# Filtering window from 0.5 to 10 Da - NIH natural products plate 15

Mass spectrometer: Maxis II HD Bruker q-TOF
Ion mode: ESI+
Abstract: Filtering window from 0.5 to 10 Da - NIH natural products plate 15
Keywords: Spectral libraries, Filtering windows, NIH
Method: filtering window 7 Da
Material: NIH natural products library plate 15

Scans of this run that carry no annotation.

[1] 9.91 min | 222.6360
101.9504 / 22, 121.0649 / 29, 141.9582 / 30, 165.0586 / 31, 178.1249 / 49, 178.9489 / 65, 187.1180 / 27, 196.1216 / 85, 196.9560 / 34, 202.1222 / 43, 207.0338 / 100, 207.0574 / 22, 209.0352 / 21, 211.1271 / 23

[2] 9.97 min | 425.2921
123.1197 / 25, 145.0998 / 31, 153.1259 / 24, 199.0151 / 100, 201.0114 / 30, 237.1457 / 32, 237.1818 / 28, 249.1835 / 55, 267.1981 / 35, 303.2299 / 24, 337.1206 / 25, 389.2673 / 25, 407.2764 / 27, 423.1854 / 26

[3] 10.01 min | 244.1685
90.9041 / 3, 124.0864 / 11, 137.1314 / 2, 146.0015 / 3, 160.9634 / 3, 162.9733 / 10, 167.0765 / 2, 168.9155 / 7, 180.9830 / 7, 186.9290 / 6, 204.9354 / 3, 242.0723 / 3, 242.2833 / 21, 244.1669 / 100

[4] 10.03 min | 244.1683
124.0882 / 12, 152.9869 / 6, 162.9728 / 44, 168.9214 / 15, 180.9836 / 23, 181.0874 / 6, 186.9244 / 12, 198.9968 / 10, 215.0938 / 6, 226.1810 / 6, 241.1591 / 7, 242.1095 / 7, 242.2843 / 100, 244.1668 / 78

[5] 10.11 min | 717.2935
195.0663 / 26, 221.0821 / 26, 249.0777 / 100, 250.0799 / 13, 317.1388 / 10, 381.1337 / 8, 389.1604 / 38, 390.1631 / 10, 417.1549 / 11

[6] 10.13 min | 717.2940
195.0663 / 29, 221.0818 / 25, 249.0771 / 100, 250.0800 / 15, 317.1385 / 12, 381.1334 / 10, 389.1601 / 44, 390.1631 / 11, 417.1544 / 13

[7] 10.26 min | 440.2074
199.0157 / 8, 384.1434 / 100, 385.1484 / 22, 386.1512 / 5, 440.2059 / 28

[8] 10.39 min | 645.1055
326.0221 / 1, 591.0952 / 1, 613.0833 / 2, 614.0777 / 1, 623.1168 / 1, 645.1025 / 100

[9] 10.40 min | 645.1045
335.2220 / 2, 591.0908 / 1, 592.0892 / 1, 613.0875 / 2, 623.1256 / 1, 645.1028 / 100

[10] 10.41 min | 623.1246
257.0438 / 14, 275.0547 / 14, 287.0558 / 5, 329.0110 / 36, 330.0157 / 8, 531.0720 / 24, 532.0741 / 7, 559.0694 / 15, 560.0704 / 5, 563.1022 / 12, 591.0942 / 100, 592.0966 / 38, 593.0955 / 12, 623.1201 / 38

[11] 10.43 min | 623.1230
257.0432 / 10, 275.0547 / 19, 287.0551 / 5, 329.0122 / 35, 330.0136 / 7, 531.0684 / 18, 532.0735 / 9, 549.0906 / 7, 559.0674 / 13, 563.0963 / 10, 591.0969 / 100, 592.0990 / 36, 593.1008 / 10, 623.1216 / 40

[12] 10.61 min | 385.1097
101.0041 / 5, 116.0676 / 4, 172.9940 / 6, 174.9738 / 4, 307.0941 / 100, 307.1597 / 5, 308.0957 / 11, 309.1112 / 5, 313.2198 / 8, 326.1057 / 12, 347.1674 / 4, 352.1548 / 12, 383.2667 / 12

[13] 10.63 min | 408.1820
352.1187 / 100, 353.1215 / 28, 408.1804 / 15

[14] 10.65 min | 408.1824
352.1187 / 100, 353.1212 / 23, 406.2016 / 31, 408.1805 / 17

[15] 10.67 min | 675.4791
349.2335 / 100, 350.2408 / 22

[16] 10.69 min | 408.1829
199.0133 / 5, 352.1173 / 100, 353.1220 / 28, 354.1280 / 6, 406.2015 / 41, 408.1843 / 15

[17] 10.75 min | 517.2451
123.0810 / 12, 199.0130 / 11, 207.0649 / 44, 291.1005 / 12, 443.1118 / 15, 461.1205 / 30, 474.1197 / 36, 475.2313 / 17, 478.1326 / 12, 479.1281 / 100, 481.1714 / 13, 491.0956 / 15, 493.1368 / 12, 517.2432 / 61

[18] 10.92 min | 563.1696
136.9746 / 2, 140.0741 / 1, 154.9820 / 1, 168.9765 / 1, 199.0318 / 1, 254.0842 / 1, 272.0974 / 1, 293.0805 / 16, 294.0910 / 1, 321.2398 / 1, 487.2390 / 1, 519.4953 / 1, 528.4918 / 2, 563.1666 / 100

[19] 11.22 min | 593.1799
222.0315 / 1, 253.0895 / 1, 254.0197 / 1, 271.0962 / 2, 283.0981 / 1, 284.0222 / 1, 284.0985 / 1, 285.1125 / 1, 293.0779 / 15, 294.0838 / 4, 323.0910 / 11, 324.0872 / 2, 512.3395 / 1, 593.1768 / 100

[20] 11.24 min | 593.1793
222.0339 / 1, 254.0179 / 2, 271.0951 / 1, 272.1035 / 1, 279.1675 / 1, 284.1012 / 1, 293.0769 / 10, 294.0810 / 2, 323.0914 / 8, 324.0921 / 4, 325.1075 / 3, 326.1071 / 1, 517.3657 / 2, 593.1774 / 100

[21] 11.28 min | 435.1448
177.0568 / 2, 187.0740 / 2, 191.0703 / 3, 215.0692 / 5, 219.0650 / 21, 220.0682 / 3, 229.0482 / 3, 243.0662 / 21, 244.0715 / 11, 245.0792 / 3, 407.1460 / 16, 408.1521 / 3, 417.1300 / 2, 435.1439 / 100

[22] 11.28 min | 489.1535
213.0516 / 12, 214.0601 / 100, 215.0664 / 24, 269.0782 / 4, 283.0581 / 10, 297.0718 / 7, 299.0896 / 5, 457.1257 / 4, 489.1506 / 43

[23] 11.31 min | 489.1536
213.0519 / 13, 214.0601 / 100, 215.0658 / 27, 269.0822 / 5, 283.0562 / 10, 297.0726 / 10, 489.1508 / 53

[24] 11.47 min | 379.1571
163.0402 / 15, 203.1796 / 13, 301.1410 / 100, 302.1440 / 21

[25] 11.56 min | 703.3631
321.1460 / 83, 322.1493 / 18, 405.2040 / 100, 406.2064 / 26, 407.2103 / 5

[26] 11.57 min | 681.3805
205.1223 / 15, 243.1046 / 5, 257.1180 / 4, 299.1651 / 100, 300.1651 / 21, 383.1502 / 6, 384.1486 / 4

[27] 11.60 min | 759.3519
319.2243 / 21, 320.2289 / 8, 320.2466 / 8, 321.1471 / 18, 322.1545 / 6, 461.1934 / 100, 462.1956 / 39, 463.1999 / 4

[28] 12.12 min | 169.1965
71.0871 / 29, 84.9607 / 100, 85.1164 / 13, 86.1055 / 16, 90.9049 / 15, 92.8935 / 13, 125.0771 / 13, 125.9865 / 38, 131.9289 / 27, 149.9391 / 30, 166.0923 / 15, 167.0581 / 13, 167.0867 / 16, 167.1001 / 16

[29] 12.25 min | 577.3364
140.0668 / 1, 206.1617 / 1, 234.1548 / 1, 252.1689 / 1, 291.1609 / 1, 309.1666 / 16, 310.1696 / 3, 379.1707 / 1, 515.3300 / 1, 577.3339 / 100

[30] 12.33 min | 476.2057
165.0217 / 4, 285.0755 / 6, 316.0579 / 3, 372.1247 / 9, 386.1338 / 6, 404.1493 / 15, 405.1491 / 7, 413.1540 / 4, 429.1487 / 10, 444.1756 / 21, 445.1767 / 6, 461.1843 / 5, 473.3447 / 5, 476.2046 / 100
